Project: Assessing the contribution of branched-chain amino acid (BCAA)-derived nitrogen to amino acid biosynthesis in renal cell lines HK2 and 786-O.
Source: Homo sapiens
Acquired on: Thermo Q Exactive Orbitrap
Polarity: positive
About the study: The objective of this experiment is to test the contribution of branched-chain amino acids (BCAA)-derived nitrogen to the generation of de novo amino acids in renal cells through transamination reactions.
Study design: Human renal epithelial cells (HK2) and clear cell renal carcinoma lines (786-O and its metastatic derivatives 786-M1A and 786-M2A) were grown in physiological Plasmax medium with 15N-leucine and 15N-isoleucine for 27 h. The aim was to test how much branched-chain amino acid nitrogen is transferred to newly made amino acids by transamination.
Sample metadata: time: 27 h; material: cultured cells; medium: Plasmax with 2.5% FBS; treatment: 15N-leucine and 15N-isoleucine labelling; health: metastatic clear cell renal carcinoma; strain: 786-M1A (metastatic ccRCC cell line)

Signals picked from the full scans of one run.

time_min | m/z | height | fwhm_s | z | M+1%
3.23 | 124.087 | 2.1e6 | 31 | - | -
3.27 | 104.070 | 4.3e6 | 49 | - | -
3.27 | 83.060 | 1.9e6 | 6 | - | -
3.27 | 101.071 | 1.6e6 | 22 | - | -
3.27 | 111.066 | 1.5e6 | 45 | - | -
3.27 | 128.953 | 1.4e6 | 49 | - | -
3.27 | 111.116 | 1.2e6 | 36 | - | -
3.38 | 136.048 | 6.0e6 | 6 | - | -
3.42 | 218.138 | 4.5e7 | 15 | 1 | 11
3.42 | 83.060 | 2.1e6 | 8 | - | -
3.44 | 114.066 | 1.6e8 | 14 | 1 | 0
3.44 | 227.124 | 1.2e7 | 10 | 1 | 8
3.44 | 115.069 | 6.9e6 | 14 | 1 | 1
3.44 | 115.063 | 1.7e6 | 8 | - | -
3.44 | 249.106 | 1.4e6 | 10 | 1 | 9
3.48 | 241.154 | 1.8e6 | 188 | 1 | 15
3.55 | 210.133 | 3.2e6 | 14 | 1 | 8
3.55 | 83.060 | 2.2e6 | 9 | - | -
3.55 | 101.071 | 1.7e6 | 17 | - | -
3.57 | 84.044 | 1.2e6 | 26 | - | -
3.59 | 189.073 | 1.5e6 | 15 | 1 | 8
3.66 | 166.086 | 5.7e7 | 12 | 1 | 10
3.66 | 120.080 | 2.2e7 | 12 | 1 | 9
3.66 | 103.054 | 1.6e6 | 12 | 1 | 9
3.68 | 194.084 | 4.0e6 | 26 | 1 | 8
3.72 | 118.086 | 1.3e6 | 7 | - | -
3.85 | 83.060 | 2.1e6 | 18 | - | -
3.85 | 111.066 | 1.4e6 | 13 | - | -
3.85 | 130.049 | 1.3e6 | 10 | 1 | 7
3.87 | 111.116 | 1.2e6 | 44 | - | -
3.98 | 101.071 | 1.7e6 | 30 | - | -
4.00 | 124.087 | 2.1e6 | 20 | - | -
4.04 | 87.093 | 1.5e6 | 6 | - | -
4.04 | 84.044 | 1.3e6 | 17 | - | -
4.09 | 83.060 | 2.2e6 | 17 | - | -
4.13 | 87.093 | 3.2e6 | 5 | - | -
4.13 | 119.089 | 1.6e6 | 9 | - | -
4.19 | 133.098 | 3.9e7 | 19 | 1 | 7
4.19 | 86.096 | 2.4e6 | 15 | - | -
4.21 | 87.093 | 3.9e6 | 8 | 1 | 6
4.26 | 84.044 | 1.3e6 | 8 | - | -
4.26 | 141.113 | 1.3e6 | 53 | - | -
4.28 | 204.122 | 1.6e8 | 21 | 1 | 10
4.28 | 162.075 | 8.6e6 | 17 | 1 | 7
4.28 | 104.070 | 5.1e6 | 54 | - | -
4.28 | 163.072 | 2.3e6 | 17 | - | -
4.28 | 101.071 | 1.8e6 | 17 | - | -
4.40 | 86.096 | 2.0e6 | 17 | - | -
4.43 | 127.072 | 3.4e6 | 9 | 1 | 5
4.45 | 118.086 | 2.5e8 | 19 | 1 | 0
4.45 | 83.060 | 2.2e6 | 36 | - | -
4.45 | 124.087 | 2.1e6 | 35 | - | -
4.45 | 84.044 | 1.2e6 | 9 | - | -
4.47 | 119.089 | 1.4e7 | 19 | 1 | 2
4.47 | 127.072 | 3.4e6 | 13 | 1 | 5
4.49 | 118.082 | 1.6e6 | 18 | - | -
4.51 | 87.093 | 3.7e6 | 18 | - | -
4.54 | 132.101 | 2.6e7 | 37 | 1 | 7
4.54 | 86.096 | 3.4e6 | 13 | 1 | 7
4.56 | 87.093 | 3.7e6 | 12 | 1 | 6
4.56 | 84.044 | 1.3e6 | 46 | - | -
4.68 | 248.148 | 5.6e6 | 22 | 1 | 13
4.68 | 101.071 | 1.5e6 | 9 | - | -
4.71 | 111.066 | 1.6e6 | 116 | - | -
4.75 | 150.058 | 1.2e7 | 20 | 1 | 6
4.75 | 133.031 | 3.3e6 | 20 | 1 | 6
4.86 | 124.087 | 2.0e6 | 8 | - | -
4.92 | 83.060 | 2.0e6 | 5 | - | -
4.95 | 124.087 | 2.0e6 | 5 | - | -
4.97 | 101.071 | 1.6e6 | 18 | - | -
5.03 | 83.060 | 2.1e6 | 13 | - | -
5.03 | 133.099 | 1.6e6 | 15 | - | -
5.07 | 205.096 | 4.6e7 | 21 | 1 | 12
5.07 | 234.076 | 4.8e6 | 79 | - | -
5.09 | 188.070 | 3.1e7 | 19 | 1 | 12
5.12 | 159.091 | 2.6e6 | 18 | 1 | 10
5.14 | 124.087 | 2.1e6 | 29 | - | -
5.16 | 104.070 | 5.9e6 | 93 | 1 | 5
5.16 | 101.071 | 1.8e6 | 20 | - | -
5.16 | 141.113 | 1.2e6 | 19 | - | -
5.37 | 143.162 | 1.8e6 | 21 | - | -
5.40 | 142.159 | 1.8e7 | 21 | 1 | 0
5.55 | 111.116 | 1.3e6 | 94 | - | -
5.61 | 119.089 | 1.2e6 | 8 | - | -
5.63 | 128.143 | 2.0e6 | 18 | - | -
5.63 | 101.071 | 1.6e6 | 21 | - | -
5.63 | 141.113 | 1.2e6 | 92 | - | -
5.65 | 83.060 | 2.2e6 | 19 | - | -
5.69 | 80.131 | 6.5e6 | 8 | - | -
5.69 | 119.089 | 2.1e6 | 11 | 1 | 3
5.71 | 124.087 | 2.0e6 | 17 | - | -
5.76 | 119.083 | 2.3e6 | 28 | 1 | 7
5.78 | 118.086 | 3.6e7 | 23 | - | -
5.82 | 126.136 | 8.1e7 | 22 | 1 | 0
5.82 | 127.139 | 4.9e6 | 20 | 1 | 14
5.82 | 190.107 | 3.1e6 | 126 | 1 | 10
5.82 | 101.071 | 1.6e6 | 8 | - | -
5.84 | 80.131 | 1.0e7 | 13 | 1 | 5
5.84 | 125.130 | 2.2e6 | 19 | - | -
5.84 | 364.267 | 1.8e6 | 17 | - | -
5.84 | 167.162 | 1.6e6 | 20 | 1 | 9
5.84 | 288.252 | 1.2e6 | 104 | - | -
5.86 | 130.159 | 1.8e6 | 6 | - | -
5.88 | 124.087 | 2.5e6 | 14 | - | -
5.91 | 212.094 | 4.3e7 | 106 | 1 | 7
5.91 | 194.084 | 8.1e6 | 70 | 1 | 8
5.91 | 101.071 | 1.7e6 | 8 | - | -
5.91 | 111.066 | 1.5e6 | 19 | - | -
5.93 | 130.159 | 2.4e6 | 16 | - | -
5.97 | 170.092 | 5.5e6 | 24 | 1 | 9
5.99 | 83.060 | 3.1e6 | 22 | 1 | 5
6.01 | 101.071 | 1.9e6 | 40 | - | -
6.01 | 118.070 | 1.5e6 | 6 | - | -
6.03 | 116.070 | 3.1e8 | 6 | - | -
6.07 | 116.057 | 1.5e6 | 8 | - | -
6.10 | 116.065 | 2.6e6 | 15 | - | -
6.12 | 117.073 | 2.3e7 | 5 | - | -
6.20 | 116.066 | 5.3e6 | 15 | - | -
6.20 | 116.057 | 3.9e6 | 12 | 1 | 10
6.24 | 116.082 | 3.1e6 | 6 | - | -
6.24 | 116.059 | 2.0e6 | 5 | - | -
6.24 | 116.103 | 1.6e6 | 10 | - | -
6.24 | 116.035 | 1.5e6 | 11 | - | -
6.24 | 116.077 | 1.5e6 | 21 | - | -
6.26 | 116.063 | 2.2e6 | 5 | - | -
6.26 | 116.104 | 2.0e6 | 24 | - | -
6.28 | 116.075 | 4.4e6 | 6 | - | -
6.28 | 83.060 | 2.6e6 | 35 | - | -
6.28 | 231.133 | 1.9e6 | 19 | - | -
6.28 | 116.079 | 1.3e6 | 17 | - | -
6.32 | 116.070 | 7.3e8 | 26 | 1 | 6
6.32 | 327.157 | 5.8e6 | 27 | 1 | 16
6.32 | 194.047 | 1.6e6 | 25 | - | -
6.32 | 354.201 | 1.5e6 | 34 | - | -
6.35 | 117.067 | 7.8e7 | 29 | 1 | 6
6.35 | 157.097 | 3.7e6 | 31 | 1 | 12
6.35 | 160.034 | 1.4e6 | 24 | - | -
6.37 | 116.083 | 3.1e6 | 16 | - | -
6.37 | 116.036 | 1.9e6 | 30 | - | -
6.37 | 138.052 | 1.8e6 | 22 | - | -
6.37 | 116.061 | 1.6e6 | 7 | - | -
6.37 | 116.080 | 1.4e6 | 7 | - | -
6.41 | 84.044 | 1.6e6 | 105 | - | -
6.43 | 116.074 | 4.3e6 | 12 | 1 | 16
6.45 | 117.073 | 3.8e7 | 10 | - | -
6.45 | 104.070 | 1.7e6 | 24 | - | -
6.49 | 116.056 | 2.0e6 | 10 | - | -
6.51 | 116.067 | 3.1e6 | 12 | - | -
6.66 | 124.087 | 1.8e6 | 15 | - | -
6.68 | 117.073 | 5.8e6 | 9 | - | -
6.91 | 162.112 | 3.7e8 | 10 | - | -
6.93 | 100.112 | 1.3e6 | 10 | - | -
6.97 | 342.043 | 1.3e6 | 34 | - | -
6.97 | 285.046 | 1.3e6 | 33 | - | -
6.99 | 100.112 | 1.6e6 | 10 | 1 | 6
7.01 | 713.064 | 2.1e7 | 34 | 1 | 9
7.01 | 711.067 | 1.7e7 | 35 | 1 | 10
7.01 | 717.058 | 1.0e7 | 33 | 1 | 7
7.01 | 499.055 | 3.8e6 | 33 | 1 | 7
7.01 | 340.046 | 3.0e6 | 35 | - | -
7.01 | 497.058 | 2.9e6 | 33 | - | -
7.01 | 83.060 | 2.3e6 | 14 | - | -
7.01 | 607.058 | 1.3e6 | 26 | 1 | 17
7.01 | 393.049 | 1.3e6 | 33 | - | -
7.03 | 709.070 | 8.5e6 | 35 | 1 | 9
7.03 | 338.049 | 3.6e6 | 36 | - | -
7.03 | 136.075 | 2.0e6 | 16 | - | -
7.03 | 552.058 | 1.4e6 | 24 | - | -
7.03 | 162.130 | 1.4e6 | 6 | - | -
7.05 | 446.052 | 3.5e6 | 33 | - | -
7.05 | 448.049 | 2.3e6 | 31 | - | -
7.05 | 707.073 | 2.0e6 | 36 | - | -
7.05 | 336.052 | 1.8e6 | 35 | - | -
7.05 | 503.049 | 1.4e6 | 33 | - | -
7.05 | 391.052 | 1.3e6 | 34 | - | -
7.07 | 162.112 | 6.7e8 | 10 | - | -
7.07 | 719.055 | 4.1e6 | 33 | 1 | 10
7.07 | 444.055 | 3.0e6 | 33 | - | -
7.14 | 162.168 | 2.1e6 | 9 | - | -
7.16 | 162.119 | 5.4e6 | 16 | - | -
7.16 | 117.067 | 2.4e6 | 6 | - | -
7.16 | 162.088 | 1.7e6 | 13 | - | -
7.16 | 100.112 | 1.4e6 | 6 | - | -
7.18 | 182.080 | 4.0e7 | 11 | 1 | 10
7.18 | 165.054 | 7.2e6 | 11 | 1 | 10
7.18 | 162.055 | 1.9e6 | 16 | - | -
7.20 | 136.075 | 7.8e6 | 13 | 1 | 10
7.20 | 239.138 | 6.1e6 | 130 | 1 | 12
7.20 | 163.109 | 4.5e6 | 27 | - | -
7.20 | 162.103 | 4.3e6 | 18 | 1 | 6
7.20 | 123.044 | 2.2e6 | 11 | - | -
7.20 | 162.099 | 1.7e6 | 18 | - | -
7.20 | 147.044 | 1.3e6 | 10 | - | -
7.20 | 119.049 | 1.3e6 | 11 | - | -
7.22 | 116.070 | 3.3e7 | 10 | 1 | 5
7.22 | 162.123 | 2.5e6 | 14 | - | -
7.22 | 170.092 | 2.4e6 | 14 | - | -
7.22 | 83.060 | 2.4e6 | 13 | - | -
7.24 | 102.091 | 2.2e6 | 23 | - | -
7.24 | 111.116 | 1.2e6 | 25 | - | -
7.26 | 162.112 | 1.2e9 | 20 | 1 | 8
7.31 | 162.130 | 2.8e6 | 5 | 1 | 15
7.33 | 124.087 | 2.2e6 | 32 | - | -
7.33 | 162.086 | 1.4e6 | 13 | - | -
7.35 | 116.070 | 2.2e7 | 6 | - | -
7.35 | 102.091 | 1.7e6 | 12 | - | -
7.35 | 146.117 | 1.6e6 | 12 | - | -
7.39 | 162.125 | 2.4e6 | 24 | - | -
7.41 | 162.119 | 7.5e6 | 13 | - | -
7.41 | 104.070 | 5.1e6 | 19 | - | -
7.41 | 100.112 | 1.3e6 | 18 | - | -
7.43 | 83.060 | 2.4e6 | 12 | - | -
7.43 | 146.117 | 1.7e6 | 10 | 1 | 13
7.48 | 116.070 | 3.5e7 | 13 | - | -
7.48 | 117.067 | 3.8e6 | 10 | - | -
7.48 | 118.086 | 2.2e6 | 5 | - | -
7.50 | 162.134 | 1.8e6 | 13 | - | -
7.52 | 104.070 | 7.2e6 | 6 | - | -
7.52 | 144.982 | 2.4e6 | 13 | - | -
7.52 | 111.066 | 1.5e6 | 23 | - | -
7.56 | 261.120 | 1.2e6 | 102 | 1 | 16
7.63 | 104.070 | 9.5e6 | 6 | - | -
7.69 | 83.060 | 2.5e6 | 13 | - | -
7.69 | 101.071 | 1.9e6 | 8 | - | -
7.71 | 104.070 | 1.3e7 | 8 | 1 | 5
7.80 | 205.068 | 9.7e6 | 24 | 1 | 7
7.86 | 114.091 | 2.4e6 | 268 | - | -
7.94 | 124.087 | 2.0e6 | 10 | - | -
7.97 | 83.060 | 2.0e6 | 32 | - | -
7.97 | 101.071 | 1.7e6 | 23 | - | -
8.03 | 247.057 | 1.6e6 | 19 | - | -
8.16 | 124.087 | 2.0e6 | 11 | - | -
8.18 | 100.112 | 1.3e6 | 41 | - | -
8.31 | 124.087 | 1.9e6 | 10 | - | -
8.37 | 100.112 | 1.3e6 | 12 | - | -
8.48 | 124.087 | 1.7e6 | 10 | - | -
8.50 | 104.070 | 7.1e6 | 5 | - | -
8.54 | 128.953 | 1.3e6 | 52 | - | -
8.63 | 83.060 | 1.9e6 | 14 | - | -
8.63 | 124.087 | 1.8e6 | 28 | - | -
8.63 | 141.113 | 1.5e6 | 107 | - | -
8.63 | 111.116 | 1.3e6 | 88 | - | -
8.71 | 111.066 | 2.1e6 | 106 | - | -
8.75 | 104.070 | 8.8e6 | 15 | - | -
8.75 | 116.070 | 4.4e6 | 5 | 1 | 5
8.77 | 262.128 | 2.2e6 | 18 | 1 | 12
8.77 | 101.071 | 1.7e6 | 41 | - | -
8.82 | 121.068 | 1.2e6 | 13 | 1 | 17
8.84 | 216.066 | 2.0e6 | 37 | 1 | 8
8.86 | 120.065 | 2.8e7 | 19 | 1 | 5
8.86 | 234.076 | 2.0e7 | 34 | 1 | 8
8.86 | 102.055 | 4.2e6 | 19 | 1 | 5
8.86 | 250.050 | 1.5e6 | 32 | 1 | 10
8.90 | 101.071 | 1.6e6 | 8 | - | -
8.96 | 83.060 | 2.0e6 | 16 | - | -
8.98 | 212.094 | 6.2e7 | 38 | 1 | 7
8.98 | 104.070 | 1.0e7 | 16 | - | -
8.98 | 194.084 | 8.8e6 | 38 | - | -
8.98 | 190.107 | 4.8e6 | 119 | 1 | 9
9.00 | 126.022 | 5.7e7 | 18 | 1 | 0
9.00 | 167.048 | 4.7e6 | 17 | 1 | 5
9.00 | 251.036 | 2.5e6 | 14 | 1 | 5
9.00 | 148.003 | 1.9e6 | 20 | - | -
9.05 | 127.025 | 1.3e6 | 18 | - | -
9.07 | 83.060 | 2.1e6 | 12 | - | -
9.07 | 124.086 | 2.0e6 | 96 | - | -
9.07 | 101.071 | 1.8e6 | 14 | - | -
9.09 | 144.982 | 9.1e6 | 98 | - | -
9.09 | 146.980 | 4.1e6 | 99 | - | -
9.09 | 349.116 | 2.1e6 | 27 | - | -
9.11 | 104.070 | 1.2e7 | 8 | - | -
9.11 | 141.113 | 1.4e6 | 7 | - | -
9.20 | 171.112 | 9.4e6 | 127 | - | -
9.20 | 110.071 | 1.3e6 | 4 | - | -
9.22 | 132.065 | 1.9e7 | 9 | 1 | 6
9.26 | 132.076 | 3.6e8 | 4 | - | -
9.26 | 133.073 | 4.0e6 | 8 | - | -
9.30 | 110.071 | 4.9e6 | 13 | 1 | 4
9.32 | 156.076 | 3.6e7 | 13 | 1 | 7
9.32 | 90.055 | 2.3e7 | 8 | - | -
9.32 | 132.117 | 2.6e6 | 6 | - | -
9.32 | 178.058 | 1.5e6 | 11 | - | -
9.35 | 132.071 | 1.2e7 | 6 | - | -
9.35 | 132.069 | 4.1e6 | 11 | - | -
9.37 | 91.052 | 2.4e6 | 18 | - | -
9.39 | 90.055 | 2.9e7 | 9 | - | -
9.39 | 132.087 | 4.2e6 | 10 | - | -
9.41 | 343.163 | 3.9e6 | 26 | - | -
9.41 | 325.153 | 2.1e6 | 19 | - | -
9.43 | 132.076 | 2.4e9 | 9 | 1 | 0
9.43 | 133.079 | 1.0e8 | 11 | 1 | 10
9.43 | 154.058 | 2.7e6 | 18 | - | -
9.45 | 263.145 | 2.2e7 | 14 | 1 | 9
9.45 | 83.060 | 2.5e6 | 44 | - | -
9.45 | 285.127 | 1.9e6 | 11 | - | -
9.45 | 136.047 | 1.4e6 | 18 | - | -
9.47 | 133.073 | 2.5e7 | 16 | 1 | 4
9.47 | 114.066 | 7.3e6 | 13 | - | -
9.47 | 132.096 | 3.0e6 | 13 | - | -
9.49 | 132.071 | 1.5e7 | 14 | - | -
9.49 | 132.119 | 4.9e6 | 6 | - | -
9.49 | 162.112 | 3.7e6 | 8 | - | -
9.49 | 542.229 | 3.1e6 | 11 | - | -
9.51 | 133.080 | 9.6e7 | 9 | 1 | 2
9.51 | 104.107 | 5.6e6 | 10 | - | -
9.51 | 132.035 | 5.3e6 | 14 | - | -
9.53 | 132.080 | 2.4e7 | 19 | - | -
9.53 | 132.082 | 2.2e7 | 5 | - | -
9.53 | 90.055 | 2.0e7 | 12 | 1 | 5
9.53 | 132.081 | 2.0e7 | 19 | - | -
9.53 | 132.084 | 8.5e6 | 5 | - | -
9.53 | 132.094 | 5.7e6 | 20 | - | -
9.53 | 411.160 | 4.5e6 | 15 | 1 | 9
9.58 | 668.262 | 4.1e6 | 12 | 1 | 34
9.60 | 389.178 | 2.0e7 | 16 | 1 | 15
9.60 | 132.036 | 4.0e6 | 6 | - | -
9.60 | 184.073 | 2.4e6 | 19 | - | -
9.60 | 258.154 | 2.1e6 | 15 | - | -
9.60 | 290.133 | 1.8e6 | 16 | - | -
9.60 | 258.087 | 1.2e6 | 20 | - | -
9.62 | 537.193 | 3.7e7 | 14 | 1 | 18
9.62 | 362.082 | 1.1e7 | 19 | 1 | 9
9.62 | 284.105 | 6.0e6 | 20 | - | -
9.62 | 515.211 | 4.3e6 | 14 | 1 | 19
9.62 | 262.102 | 3.8e6 | 15 | 2 | 24
9.62 | 259.106 | 3.1e6 | 18 | - | -
9.62 | 283.109 | 1.4e6 | 18 | - | -
9.64 | 258.109 | 8.2e8 | 20 | 1 | 9
9.64 | 132.061 | 6.8e6 | 9 | - | -
9.64 | 361.086 | 3.3e6 | 18 | - | -
9.64 | 261.603 | 1.4e6 | 9 | - | -
9.64 | 124.998 | 1.2e6 | 14 | - | -
9.66 | 104.107 | 9.0e6 | 15 | - | -
9.66 | 296.064 | 2.3e6 | 23 | - | -
9.68 | 258.123 | 5.6e6 | 20 | - | -
9.68 | 258.098 | 4.6e6 | 18 | - | -
9.70 | 336.086 | 2.4e6 | 16 | - | -
9.70 | 258.091 | 2.3e6 | 19 | - | -
9.70 | 258.070 | 1.7e6 | 11 | - | -
9.72 | 491.178 | 5.1e6 | 15 | 1 | 20
9.72 | 129.066 | 2.1e6 | 17 | - | -
9.74 | 280.091 | 5.3e7 | 20 | 1 | 8
9.74 | 110.027 | 1.4e6 | 14 | - | -
9.76 | 100.112 | 2.2e6 | 88 | - | -
9.81 | 116.070 | 1.9e6 | 5 | - | -
9.81 | 162.112 | 1.5e6 | 5 | - | -
9.85 | 110.071 | 8.5e6 | 20 | 1 | 6
9.85 | 349.116 | 1.9e6 | 49 | - | -
9.87 | 156.076 | 6.0e7 | 32 | 1 | 6
9.87 | 104.070 | 7.6e6 | 15 | - | -
9.89 | 178.058 | 1.5e6 | 39 | - | -
9.94 | 84.044 | 2.3e6 | 28 | - | -
9.96 | 100.112 | 2.7e6 | 14 | - | -
9.98 | 101.071 | 2.9e6 | 51 | - | -
10.00 | 162.112 | 2.6e7 | 4 | - | -
10.00 | 116.070 | 1.8e7 | 5 | - | -
10.00 | 104.070 | 8.0e6 | 8 | - | -
10.00 | 133.073 | 4.1e6 | 14 | - | -
10.00 | 118.086 | 2.6e6 | 5 | - | -
10.02 | 83.060 | 2.2e6 | 13 | - | -
10.06 | 101.071 | 3.4e6 | 5 | - | -
10.08 | 147.076 | 1.6e8 | 15 | 1 | 0
10.08 | 130.050 | 1.2e8 | 15 | 1 | 0
10.08 | 169.058 | 1.1e7 | 15 | 1 | 6
10.08 | 148.079 | 8.7e6 | 16 | 1 | 3
10.08 | 171.076 | 8.0e6 | 16 | - | -
10.08 | 131.053 | 6.2e6 | 14 | 1 | 13
10.08 | 110.071 | 5.3e6 | 15 | - | -
10.08 | 84.044 | 3.9e6 | 13 | 1 | 5
10.10 | 133.060 | 2.3e6 | 8 | 1 | 7
10.10 | 148.073 | 1.5e6 | 14 | - | -
10.15 | 216.066 | 1.4e6 | 19 | 1 | 6
10.17 | 133.060 | 2.1e6 | 8 | 1 | 8
10.21 | 90.055 | 8.6e6 | 6 | - | -
10.25 | 100.112 | 2.5e6 | 8 | - | -
10.27 | 90.055 | 1.1e7 | 4 | 1 | 3
10.31 | 104.070 | 1.3e7 | 18 | - | -
10.36 | 100.112 | 2.7e6 | 25 | - | -
10.36 | 146.165 | 2.4e6 | 53 | 1 | 9
10.36 | 111.066 | 1.6e6 | 45 | 1 | 7
10.38 | 104.070 | 1.7e7 | 24 | 1 | 5
10.38 | 146.980 | 5.0e6 | 24 | - | -
10.38 | 114.091 | 2.5e6 | 28 | - | -
10.38 | 118.086 | 1.9e6 | 5 | - | -
10.38 | 111.116 | 1.3e6 | 69 | - | -
10.38 | 235.912 | 1.2e6 | 51 | - | -
10.40 | 234.076 | 1.5e7 | 9 | 1 | 6
10.40 | 250.050 | 2.0e6 | 7 | - | -
10.40 | 86.060 | 1.4e6 | 15 | - | -
10.42 | 190.107 | 4.6e6 | 121 | 1 | 9
10.42 | 84.044 | 2.9e6 | 9 | - | -
10.42 | 541.159 | 1.5e6 | 7 | 1 | 27
10.42 | 139.017 | 1.3e6 | 54 | - | -
10.46 | 519.177 | 3.7e6 | 12 | 1 | 38
10.46 | 170.057 | 2.4e6 | 40 | - | -
10.48 | 130.049 | 7.2e7 | 5 | 1 | 9
10.48 | 330.072 | 1.9e7 | 17 | 1 | 5
10.48 | 118.086 | 4.2e6 | 11 | - | -
10.48 | 101.071 | 1.6e6 | 28 | - | -
10.48 | 148.053 | 1.3e6 | 5 | - | -
